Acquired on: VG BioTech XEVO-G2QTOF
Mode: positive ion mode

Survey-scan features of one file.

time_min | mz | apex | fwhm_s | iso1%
8.44 | 435.258 | 5.6e2 | 2 | -
8.44 | 156.990 | 2.4e2 | 3 | -
8.44 | 102.034 | 1.6e2 | 3 | -
8.44 | 128.106 | 1.5e2 | 8 | -
8.45 | 265.157 | 2.9e2 | 7 | -
8.45 | 493.232 | 2.0e2 | 7 | -
8.45 | 112.521 | 1.8e2 | 5 | -
8.45 | 223.986 | 1.8e2 | 5 | -
8.45 | 436.273 | 1.5e2 | 4 | -
8.45 | 131.535 | 1.3e2 | 4 | -
8.45 | 184.988 | 3.8e2 | 5 | -
8.45 | 399.233 | 2.8e2 | 5 | -
8.45 | 336.255 | 1.2e2 | 5 | -
8.48 | 135.080 | 2.2e2 | 7 | -
8.50 | 139.988 | 2.7e2 | 13 | -
8.50 | 484.305 | 2.7e2 | 4 | -
8.51 | 184.074 | 4.2e2 | 3 | -
8.51 | 436.248 | 2.2e2 | 4 | -
8.51 | 240.102 | 2.1e2 | 4 | -
8.51 | 437.270 | 2.0e2 | 4 | -
8.51 | 546.293 | 1.5e2 | 2 | -
8.51 | 600.237 | 1.4e2 | 4 | -
8.52 | 470.288 | 7.9e2 | 6 | 27
8.52 | 492.271 | 6.4e2 | 4 | 29
8.52 | 278.640 | 4.6e2 | 4 | 24
8.52 | 521.322 | 1.9e2 | 3 | -
8.52 | 288.123 | 1.4e2 | 3 | -
8.52 | 142.120 | 1.2e2 | 6 | -
8.53 | 287.626 | 4.7e2 | 4 | -
8.53 | 412.211 | 3.5e2 | 5 | 28
8.53 | 453.258 | 2.5e2 | 3 | -
8.53 | 270.651 | 2.2e2 | 5 | -
8.54 | 156.993 | 2.0e2 | 4 | -
8.54 | 169.092 | 1.9e2 | 4 | -
8.54 | 556.282 | 2.7e2 | 3 | -
8.54 | 111.517 | 1.5e2 | 3 | -
8.56 | 564.399 | 1.8e2 | 2 | -
8.56 | 184.987 | 4.1e2 | 3 | -
8.56 | 435.258 | 2.7e2 | 2 | -
8.56 | 453.267 | 1.8e2 | 5 | -
8.56 | 130.047 | 1.8e2 | 5 | -
8.56 | 142.123 | 1.4e2 | 3 | -
8.56 | 265.158 | 1.2e2 | 2 | -
8.56 | 190.963 | 1.2e2 | 4 | -
8.58 | 227.197 | 1.6e2 | 2 | -
8.59 | 113.014 | 1.9e2 | 5 | -
8.59 | 353.267 | 7.5e2 | 4 | -
8.59 | 169.083 | 3.0e2 | 7 | -
8.59 | 90.506 | 2.8e2 | 7 | -
8.59 | 261.221 | 1.6e2 | 5 | -
8.59 | 186.977 | 1.6e2 | 7 | -
8.60 | 297.239 | 1.5e2 | 16 | -
8.62 | 469.266 | 6.4e2 | 3 | -
8.62 | 293.205 | 2.8e2 | 3 | -
8.62 | 506.315 | 2.2e2 | 4 | -
8.62 | 188.958 | 1.8e2 | 2 | -
8.62 | 186.957 | 1.7e2 | 4 | -
8.62 | 147.929 | 1.4e2 | 5 | -
8.62 | 125.964 | 1.3e2 | 3 | -
8.63 | 158.961 | 4.4e2 | 4 | -
8.63 | 437.261 | 3.4e2 | 3 | 35
8.63 | 437.277 | 2.4e2 | 3 | -
8.63 | 451.242 | 2.2e2 | 4 | -
8.63 | 110.020 | 2.1e2 | 4 | -
8.63 | 515.318 | 1.7e2 | 3 | -
8.63 | 130.966 | 1.3e2 | 6 | -
8.63 | 438.276 | 1.3e2 | 3 | -
8.63 | 500.297 | 1.2e2 | 1 | -
8.63 | 293.217 | 3.0e2 | 4 | -
8.63 | 91.501 | 1.8e2 | 4 | -
8.63 | 451.257 | 1.5e2 | 5 | -
8.64 | 507.220 | 3.0e2 | 4 | -
8.64 | 135.079 | 2.6e2 | 5 | -
8.64 | 514.319 | 4.3e2 | 2 | -
8.64 | 135.082 | 2.1e2 | 5 | -
8.64 | 267.173 | 2.0e2 | 1 | -
8.64 | 295.227 | 1.2e2 | 4 | -
8.65 | 142.122 | 1.5e2 | 2 | -
8.65 | 224.165 | 1.4e2 | 2 | -
8.65 | 279.231 | 2.9e2 | 5 | -
8.65 | 297.246 | 1.8e2 | 2 | -
8.65 | 470.261 | 3.6e2 | 6 | -
8.65 | 112.518 | 2.5e2 | 2 | -
8.65 | 251.204 | 1.2e2 | 8 | -
8.66 | 476.272 | 4.3e2 | 3 | 36
8.66 | 176.093 | 1.9e2 | 2 | -
8.66 | 195.993 | 1.4e2 | 2 | -
8.66 | 452.253 | 1.4e2 | 3 | -
8.66 | 514.314 | 4.7e2 | 1 | -
8.66 | 493.246 | 2.4e2 | 2 | -
8.66 | 149.931 | 1.8e2 | 3 | -
8.66 | 132.530 | 1.4e2 | 3 | -
8.66 | 504.304 | 1.4e2 | 5 | -
8.67 | 451.247 | 1.2e2 | 2 | -
8.67 | 472.318 | 1.5e2 | 2 | -
8.67 | 116.069 | 1.4e2 | 2 | -
8.68 | 519.327 | 6.7e2 | 4 | -
8.68 | 455.275 | 4.5e2 | 3 | -
8.68 | 476.291 | 2.0e2 | 2 | -
8.68 | 158.002 | 1.5e2 | 3 | -
